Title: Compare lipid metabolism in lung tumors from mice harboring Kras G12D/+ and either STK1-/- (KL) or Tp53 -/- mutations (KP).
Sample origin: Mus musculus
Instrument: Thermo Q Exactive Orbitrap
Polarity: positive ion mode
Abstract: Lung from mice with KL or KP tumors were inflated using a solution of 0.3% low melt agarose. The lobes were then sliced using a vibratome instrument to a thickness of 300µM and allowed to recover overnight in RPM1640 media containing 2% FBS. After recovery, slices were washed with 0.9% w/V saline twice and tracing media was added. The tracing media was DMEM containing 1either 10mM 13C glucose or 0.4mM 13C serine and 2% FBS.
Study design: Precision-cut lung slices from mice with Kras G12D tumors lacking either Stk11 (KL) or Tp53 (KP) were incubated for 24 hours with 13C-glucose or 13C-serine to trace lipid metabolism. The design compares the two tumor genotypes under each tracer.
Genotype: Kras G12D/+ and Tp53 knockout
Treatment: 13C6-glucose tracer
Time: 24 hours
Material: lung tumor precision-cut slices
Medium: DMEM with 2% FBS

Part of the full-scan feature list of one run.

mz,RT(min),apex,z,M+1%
932.805,15.62,2.6e6,-,-
879.763,15.62,2.2e6,-,-
955.849,15.62,1.5e6,-,-
573.488,15.62,1.3e6,-,-
610.585,15.63,9.1e5,-,-
592.574,15.63,7.4e5,-,-
626.608,15.64,2.2e6,1,40
693.637,15.65,6.8e6,-,-
914.797,15.66,2.5e6,-,-
609.581,15.66,1.6e6,-,-
960.802,15.66,9.8e5,-,-
910.785,15.66,4.1e6,-,-
933.807,15.66,1.4e6,-,-
1734.542,15.66,1.4e6,-,-
591.571,15.67,1.4e6,-,-
944.717,15.67,1.3e6,-,-
1710.543,15.67,1.0e6,-,-
681.686,15.67,8.9e5,1,59
954.760,15.67,8.3e5,-,-
910.822,15.67,8.0e5,-,-
1739.494,15.67,7.7e5,-,-
694.640,15.68,2.1e6,-,-
978.760,15.69,7.6e5,-,-
911.789,15.70,2.6e6,1,45
932.756,15.71,1.4e6,-,-
922.728,15.72,2.9e6,-,-
682.634,15.72,1.6e6,1,44
941.850,15.72,9.4e5,-,-
695.640,15.73,8.7e5,-,-
953.757,15.73,1.2e6,-,-
915.798,15.73,1.1e6,-,-
977.757,15.73,9.6e5,-,-
552.507,15.73,9.3e5,-,-
697.589,15.73,7.6e5,-,-
882.742,15.74,3.3e6,-,-
904.774,15.74,2.1e6,-,-
981.770,15.74,1.0e6,-,-
744.656,15.75,9.1e5,1,36
924.733,15.75,8.8e5,-,-
919.807,15.75,8.5e5,-,-
659.597,15.75,6.9e5,-,-
928.804,15.76,6.0e6,-,-
956.806,15.77,1.9e6,-,-
967.817,15.77,7.4e5,-,-
952.816,15.78,7.5e6,1,47
742.649,15.78,4.9e6,-,-
879.731,15.78,3.1e6,-,-
577.519,15.78,1.4e6,-,-
980.767,15.78,1.2e6,-,-
690.675,15.78,8.7e5,1,53
1737.485,15.78,7.4e5,1,103
672.665,15.78,6.7e5,1,53
931.752,15.79,4.3e6,-,-
896.709,15.79,4.2e6,-,-
939.842,15.79,1.9e6,-,-
906.793,15.79,1.2e6,-,-
964.809,15.79,7.2e5,-,-
1727.507,15.79,6.7e5,-,-
1735.473,15.80,9.0e5,-,-
743.653,15.80,2.8e6,-,-
858.753,15.80,1.8e6,1,51
979.823,15.80,9.4e5,-,-
855.744,15.80,9.3e5,-,-
917.802,15.81,2.4e6,-,-
1730.517,15.81,1.5e6,1,106
901.867,15.81,1.4e6,-,-
1733.530,15.81,1.3e6,-,-
602.512,15.81,1.1e6,-,-
895.705,15.81,1.0e6,-,-
1728.510,15.81,9.0e5,-,-
697.644,15.81,7.2e5,-,-
965.810,15.81,7.0e5,-,-
929.748,15.82,2.6e6,-,-
895.847,15.82,2.4e6,-,-
899.730,15.83,1.2e6,-,-
999.811,15.84,6.5e6,-,-
897.711,15.84,2.1e6,-,-
1736.478,15.84,1.1e6,-,-
1001.756,15.84,9.7e5,-,-
903.873,15.84,7.6e5,-,-
891.833,15.85,4.3e6,1,54
893.699,15.85,3.5e6,-,-
937.836,15.85,2.9e6,1,54
933.824,15.85,2.7e6,-,-
929.808,15.85,2.7e6,1,58
894.843,15.85,2.6e6,-,-
897.853,15.85,2.5e6,1,65
905.791,15.85,2.1e6,-,-
580.529,15.85,1.1e6,1,59
892.775,15.85,8.4e5,-,-
578.523,15.85,7.6e5,-,-
930.750,15.86,7.0e6,-,-
901.737,15.86,1.5e6,1,65
1707.521,15.86,1.3e6,-,-
1732.532,15.87,1.3e6,-,-
957.809,15.87,1.2e6,-,-
1455.005,15.87,1.1e6,1,37
1782.549,15.87,7.0e5,-,-
934.826,15.87,2.3e6,-,-
896.850,15.87,2.0e6,-,-
